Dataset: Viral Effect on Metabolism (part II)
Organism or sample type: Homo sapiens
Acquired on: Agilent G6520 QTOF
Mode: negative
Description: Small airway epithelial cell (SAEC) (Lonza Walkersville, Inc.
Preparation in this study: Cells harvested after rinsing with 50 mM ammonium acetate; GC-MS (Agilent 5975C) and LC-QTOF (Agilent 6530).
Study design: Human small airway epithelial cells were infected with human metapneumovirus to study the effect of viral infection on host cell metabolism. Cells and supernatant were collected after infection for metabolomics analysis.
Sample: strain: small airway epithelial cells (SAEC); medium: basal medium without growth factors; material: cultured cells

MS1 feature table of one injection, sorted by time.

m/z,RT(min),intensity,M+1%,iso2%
908.052,15.54,8.2e2,-,-
1041.039,15.54,8.1e2,-,-
210.921,15.54,8.0e2,-,-
255.024,15.54,7.8e2,-,-
188.940,15.55,1.2e3,-,-
235.182,15.55,1.0e3,-,-
198.958,15.55,9.2e2,-,-
404.232,15.55,9.0e2,-,-
423.278,15.59,9.9e2,-,-
337.231,15.59,8.2e2,-,-
450.313,15.60,1.5e3,-,-
176.979,15.62,7.6e2,-,-
152.045,15.65,1.7e3,-,-
136.985,15.65,1.2e3,-,-
112.985,15.65,1.0e3,-,-
99.008,15.67,9.2e2,-,-
477.329,15.67,8.3e2,-,-
385.092,15.67,7.8e2,-,-
564.050,15.69,1.3e3,-,-
314.965,15.69,1.1e3,-,-
406.248,15.69,8.2e2,-,-
147.030,15.70,9.9e2,-,-
235.992,15.70,8.2e2,-,-
365.231,15.72,1.3e3,-,-
812.143,15.74,8.3e2,-,-
276.222,15.75,1.3e3,-,-
734.114,15.75,1.1e3,-,-
697.146,15.77,1.6e3,-,-
280.983,15.77,1.0e3,-,-
445.282,15.79,7.9e2,-,-
271.080,15.79,7.8e2,-,-
263.041,15.79,7.7e2,-,-
253.020,15.80,1.7e3,-,-
459.030,15.80,1.2e3,-,-
195.034,15.80,9.3e2,-,-
337.237,15.80,8.8e2,-,-
417.267,15.80,8.6e2,-,-
132.938,15.80,8.1e2,-,-
306.994,15.82,1.7e3,-,-
459.313,15.82,1.6e3,-,-
720.103,15.82,1.3e3,35,-
253.069,15.82,8.0e2,-,-
190.972,15.84,9.6e2,-,-
583.343,15.84,8.5e2,-,-
179.017,15.84,7.8e2,-,-
495.058,15.85,1.7e3,-,-
844.086,15.85,1.3e3,44,-
336.898,15.85,1.1e3,-,-
271.032,15.87,1.5e3,-,-
828.111,15.87,1.5e3,38,-
145.014,15.87,1.2e3,-,-
287.023,15.87,1.1e3,-,-
365.235,15.87,1.1e3,-,-
1072.179,15.87,8.5e2,-,-
714.119,15.89,1.6e3,25,-
168.990,15.89,1.3e3,-,-
193.981,15.89,1.1e3,-,-
314.971,15.89,9.3e2,-,-
1074.188,15.90,1.0e3,-,-
343.017,15.92,1.5e3,-,-
78.960,15.92,1.3e3,-,-
531.091,15.92,1.1e3,-,-
1066.160,15.92,1.1e3,52,-
171.065,15.92,8.0e2,-,-
593.029,15.92,7.6e2,-,-
541.032,15.94,1.2e3,-,-
571.042,15.94,1.1e3,-,-
547.054,15.94,9.4e2,-,-
267.046,15.94,9.2e2,-,-
444.980,15.94,9.0e2,-,-
300.978,15.94,8.8e2,-,-
420.994,15.94,7.9e2,-,-
414.977,15.95,1.6e3,-,-
579.070,15.95,1.3e3,-,-
408.982,15.95,1.2e3,-,-
330.985,15.95,1.1e3,-,-
904.099,15.95,8.2e2,57,-
171.139,15.97,1.7e3,-,-
280.991,15.97,1.2e3,-,-
309.015,15.97,1.1e3,-,-
394.961,15.97,1.1e3,-,-
199.169,15.97,1.0e3,-,-
390.042,15.97,9.5e2,-,-
220.982,15.97,8.9e2,-,-
455.097,15.99,1.6e3,-,-
291.037,15.99,1.6e3,-,-
230.991,16.00,8.7e2,-,-
450.308,16.02,1.1e3,-,-
287.955,16.02,1.1e3,-,-
453.080,16.02,9.6e2,-,-
405.028,16.02,7.7e2,-,-
270.941,16.04,1.6e3,-,-
366.928,16.04,1.0e3,-,-
583.346,16.04,9.7e2,-,-
88.989,16.04,9.6e2,-,-
270.938,16.05,1.7e3,-,-
290.963,16.05,7.6e2,-,-
800.141,16.07,9.2e2,-,-
210.972,16.07,8.6e2,-,-
188.985,16.07,8.1e2,-,-
235.179,16.09,1.1e3,-,-
156.948,16.09,1.0e3,-,-
280.981,16.09,8.4e2,-,-
417.270,16.09,8.2e2,-,-
473.282,16.10,1.5e3,-,-
329.032,16.12,1.1e3,-,-
445.284,16.12,9.0e2,-,-
220.887,16.12,8.5e2,-,-
292.894,16.12,8.2e2,-,-
330.982,16.14,9.3e2,-,-
475.301,16.15,1.2e3,-,-
431.276,16.15,9.1e2,-,-
558.066,16.15,8.2e2,-,-
489.288,16.17,1.2e3,-,-
565.323,16.17,1.1e3,-,-
304.170,16.17,1.0e3,-,-
205.055,16.17,8.1e2,-,-
436.280,16.17,7.7e2,-,-
174.058,16.19,1.3e3,-,-
474.287,16.19,9.1e2,-,-
143.107,16.22,1.5e3,-,-
375.178,16.22,8.5e2,-,-
462.292,16.22,7.7e2,-,-
446.275,16.22,7.6e2,-,-
423.279,16.24,1.2e3,-,-
418.255,16.24,8.5e2,-,-
368.039,16.25,1.1e3,-,-
133.000,16.29,1.2e3,-,-
558.063,16.29,1.1e3,-,-
168.027,16.29,8.8e2,-,-
297.202,16.30,8.0e2,-,-
242.967,16.34,1.5e3,-,-
226.993,16.34,1.4e3,-,-
406.248,16.34,8.1e2,-,-
369.007,16.35,1.6e3,26,-
235.183,16.37,9.2e2,-,-
276.222,16.42,1.1e3,-,-
180.993,16.42,1.0e3,-,-
605.998,16.45,1.7e3,-,-
706.992,16.45,1.6e3,-,-
807.986,16.45,1.5e3,-,-
477.329,16.45,9.4e2,-,-
199.170,16.45,9.2e2,-,-
229.014,16.45,9.1e2,-,-
436.285,16.45,8.2e2,-,-
490.302,16.45,7.8e2,-,-
280.979,16.47,8.4e2,-,-
235.178,16.49,9.8e2,-,-
318.262,16.50,1.5e3,-,-
365.230,16.50,1.4e3,-,-
132.997,16.52,9.5e2,-,-
280.986,16.54,7.9e2,-,-
259.024,16.55,1.1e3,-,-
487.280,16.55,8.7e2,-,-
134.970,16.55,8.2e2,-,-
235.183,16.57,1.0e3,-,-
423.281,16.57,9.3e2,-,-
475.299,16.59,1.3e3,-,-
608.384,16.59,1.0e3,-,-
404.233,16.59,9.7e2,-,-
609.353,16.60,1.4e3,-,-
129.093,16.60,1.0e3,-,-
119.135,16.60,8.2e2,-,-
257.923,16.62,8.2e2,-,-
188.939,16.64,1.3e3,-,-
176.929,16.64,8.8e2,-,-
431.276,16.64,8.7e2,-,-
391.251,16.65,1.3e3,-,-
600.378,16.65,8.7e2,-,-
415.280,16.67,7.9e2,-,-
423.278,16.69,1.2e3,-,-
130.993,16.69,9.5e2,-,-
460.309,16.69,9.3e2,-,-
263.035,16.69,9.1e2,-,-
487.276,16.70,8.8e2,-,-
263.038,16.70,8.7e2,-,-
463.286,16.72,1.4e3,-,-
392.243,16.72,9.3e2,-,-
418.249,16.72,8.4e2,-,-
477.331,16.77,1.1e3,-,-
235.181,16.77,9.7e2,-,-
406.247,16.77,7.9e2,-,-
196.994,16.77,7.7e2,-,-
417.270,16.79,9.5e2,-,-
181.011,16.84,1.7e3,-,-
432.268,16.84,1.4e3,-,-
337.232,16.84,1.1e3,-,-
624.402,16.84,1.0e3,-,-
253.217,16.84,1.0e3,-,-
364.239,16.85,1.6e3,-,-
156.946,16.85,1.4e3,-,-
137.024,16.87,8.6e2,-,-
445.284,16.89,1.0e3,-,-
275.103,16.89,8.2e2,-,-
285.043,16.90,1.4e3,-,-
624.407,16.90,1.2e3,-,-
477.324,16.90,8.7e2,-,-
414.251,16.92,1.1e3,-,-
755.457,16.95,9.2e2,-,-
204.913,16.97,1.4e3,-,-
432.263,16.97,1.3e3,-,-
451.312,16.97,7.8e2,-,-
418.247,17.00,8.3e2,-,-
253.021,17.02,1.4e3,-,-
474.286,17.04,8.4e2,-,-
461.284,17.10,1.4e3,-,-
406.014,17.12,8.7e2,-,-
624.411,17.15,1.1e3,-,-
440.024,17.15,8.1e2,-,-
116.929,17.17,1.3e3,-,-
192.905,17.17,8.7e2,-,-
253.217,17.19,9.2e2,-,-
446.281,17.19,7.6e2,-,-
280.983,17.20,8.0e2,-,-
255.024,17.22,8.6e2,-,-
272.884,17.22,8.2e2,-,-
176.928,17.22,7.8e2,-,-
253.019,17.24,1.6e3,-,-
583.346,17.24,1.4e3,-,-
592.331,17.24,8.9e2,-,-
490.300,17.24,8.8e2,-,-
98.951,17.24,7.8e2,-,-
330.986,17.25,9.5e2,-,-
406.246,17.25,9.1e2,-,-
537.339,17.25,7.5e2,-,-
186.995,17.27,1.5e3,-,-
489.286,17.27,1.2e3,-,-
624.405,17.29,1.1e3,-,-
431.275,17.29,9.2e2,-,-
415.272,17.30,7.8e2,-,-
347.212,17.32,1.1e3,-,-
192.069,17.32,1.0e3,-,-
563.355,17.32,7.7e2,-,-
325.016,17.32,7.6e2,-,-
404.229,17.34,9.4e2,-,-
445.289,17.34,9.3e2,-,-
278.156,17.34,8.1e2,-,-
209.070,17.35,1.1e3,-,-
431.271,17.35,7.6e2,-,-
286.912,17.39,1.1e3,-,-
418.253,17.39,9.0e2,-,-
255.026,17.39,8.7e2,-,-
603.347,17.39,8.0e2,-,-
499.281,17.39,7.9e2,-,-
257.926,17.40,8.6e2,-,-
329.029,17.40,8.0e2,-,-
461.290,17.42,1.6e3,-,-
235.181,17.42,1.1e3,-,-
448.272,17.44,1.4e3,-,-
487.281,17.44,1.1e3,-,-
565.330,17.44,8.2e2,-,-
337.235,17.45,9.9e2,-,-
227.201,17.47,1.4e3,-,-
409.279,17.47,1.1e3,-,-
202.054,17.47,8.7e2,-,-
196.995,17.47,8.1e2,-,-
365.236,17.49,1.6e3,-,-
210.916,17.49,1.2e3,-,-
419.270,17.49,1.1e3,-,-
186.991,17.49,1.1e3,-,-
490.306,17.49,8.5e2,-,-
406.244,17.49,8.2e2,-,-
292.890,17.50,1.8e3,-,-
347.210,17.50,1.1e3,-,-
291.213,17.50,7.6e2,-,-
304.170,17.52,1.2e3,-,-
297.203,17.52,1.1e3,-,-
233.924,17.52,1.0e3,-,-
253.020,17.54,1.7e3,-,-
489.282,17.54,1.3e3,-,-
325.020,17.54,8.1e2,-,-
263.036,17.55,7.8e2,-,-
448.270,17.57,1.1e3,-,-
608.384,17.59,1.0e3,-,-
234.927,17.59,8.2e2,-,-
487.285,17.60,1.3e3,-,-
176.930,17.60,9.1e2,-,-
275.104,17.62,1.1e3,-,-
415.276,17.62,9.0e2,-,-
233.922,17.64,1.0e3,-,-
192.902,17.64,1.0e3,-,-
487.277,17.64,9.5e2,-,-
445.290,17.64,9.1e2,-,-
625.398,17.64,7.9e2,-,-
406.248,17.64,7.7e2,-,-
276.222,17.65,1.4e3,-,-
591.336,17.65,1.3e3,-,-
418.253,17.65,9.7e2,-,-
474.285,17.65,9.3e2,-,-
132.998,17.67,1.0e3,-,-
116.073,17.67,7.7e2,-,-
432.268,17.69,1.1e3,-,-
475.300,17.69,1.1e3,-,-
188.941,17.69,9.3e2,-,-
477.329,17.70,1.3e3,-,-
489.277,17.70,1.2e3,-,-
325.018,17.70,9.7e2,-,-
460.309,17.70,7.7e2,-,-
210.919,17.72,1.1e3,-,-
133.002,17.72,7.5e2,-,-
134.972,17.74,8.4e2,-,-
359.201,17.74,7.7e2,-,-
310.904,17.75,8.2e2,-,-
188.936,17.75,8.1e2,-,-
495.279,17.75,7.7e2,-,-
316.971,17.77,1.1e3,-,-
334.956,17.77,1.0e3,-,-
208.935,17.77,9.5e2,-,-
278.156,17.77,8.2e2,-,-
423.277,17.79,1.3e3,-,-
318.979,17.80,1.2e3,-,-
573.025,17.80,8.5e2,-,-
461.285,17.82,1.5e3,40,-
245.007,17.82,1.3e3,-,-
257.003,17.82,8.6e2,-,-
138.978,17.82,7.9e2,-,-
431.274,17.84,1.0e3,-,-
195.045,17.84,8.8e2,-,-
347.210,17.85,9.7e2,-,-
365.233,17.87,1.4e3,-,-
157.013,17.87,1.3e3,-,-
303.012,17.89,1.2e3,-,-
234.994,17.89,1.0e3,-,-
219.016,17.90,1.5e3,-,-
90.019,17.90,1.3e3,-,-
415.279,17.90,8.3e2,-,-
271.028,17.90,8.2e2,-,-
461.289,17.92,1.4e3,-,-
378.989,17.92,1.0e3,-,-
625.402,17.92,7.8e2,-,-
431.111,17.94,1.7e3,-,-
820.046,17.94,1.1e3,-,-
364.996,17.94,1.1e3,-,-
624.408,17.94,9.2e2,-,-
474.281,17.94,7.8e2,-,-
293.997,17.95,1.7e3,-,-
657.974,17.95,1.4e3,-,-
73.029,17.95,1.3e3,-,-
425.087,17.95,9.0e2,-,-
408.008,17.95,8.5e2,-,-
228.027,17.95,8.4e2,-,-
234.991,17.95,7.8e2,-,-
89.043,17.95,7.7e2,-,-
364.999,17.97,1.6e3,-,-
802.027,17.97,1.1e3,37,-
310.010,17.97,1.1e3,-,-
753.059,17.97,1.1e3,51,-
272.953,17.97,8.8e2,-,-
380.972,17.97,8.3e2,-,-
152.045,17.99,1.2e3,-,-
372.971,18.00,1.3e3,-,-
340.018,18.00,8.5e2,-,-
210.914,18.02,1.1e3,-,-
253.217,18.05,1.0e3,-,-
247.060,18.07,1.4e3,-,-
232.177,18.07,8.5e2,-,-
230.990,18.07,8.3e2,-,-
448.025,18.09,9.8e2,-,-
477.331,18.09,9.6e2,-,-
583.338,18.10,1.3e3,-,-
448.275,18.10,1.1e3,-,-
280.980,18.12,7.7e2,-,-
928.060,18.14,1.2e3,41,-
436.284,18.14,7.6e2,-,-
300.919,18.17,8.3e2,-,-
262.961,18.19,1.8e3,-,-
394.932,18.19,1.7e3,-,-
224.939,18.19,7.7e2,-,-
378.987,18.20,9.3e2,-,-
419.038,18.20,8.8e2,-,-
578.948,18.20,8.5e2,-,-
418.916,18.20,7.7e2,-,-
452.896,18.20,7.5e2,-,-
166.976,18.22,1.7e3,-,-
414.941,18.22,1.7e3,-,-
78.959,18.22,1.5e3,-,-
304.923,18.22,1.5e3,-,-
194.936,18.22,1.4e3,-,-
430.916,18.24,1.2e3,-,-
287.963,18.24,1.1e3,-,-
134.035,18.25,8.3e2,-,-
1062.027,18.27,8.6e2,-,-
329.030,18.27,7.7e2,-,-
463.293,18.30,1.5e3,-,-
276.224,18.30,1.2e3,-,-
377.025,18.30,1.2e3,-,-
409.280,18.35,1.1e3,-,-
210.922,18.35,9.4e2,-,-
706.994,18.35,8.7e2,-,-
436.286,18.35,7.6e2,-,-
477.335,18.37,1.1e3,-,-
188.937,18.39,1.2e3,-,-
445.291,18.40,8.6e2,-,-
431.277,18.40,8.5e2,-,-
583.346,18.42,1.3e3,-,-
609.356,18.42,1.2e3,-,-
908.054,18.42,8.6e2,-,-
174.058,18.44,1.4e3,-,-
489.286,18.44,1.3e3,-,-
175.163,18.44,1.0e3,-,-
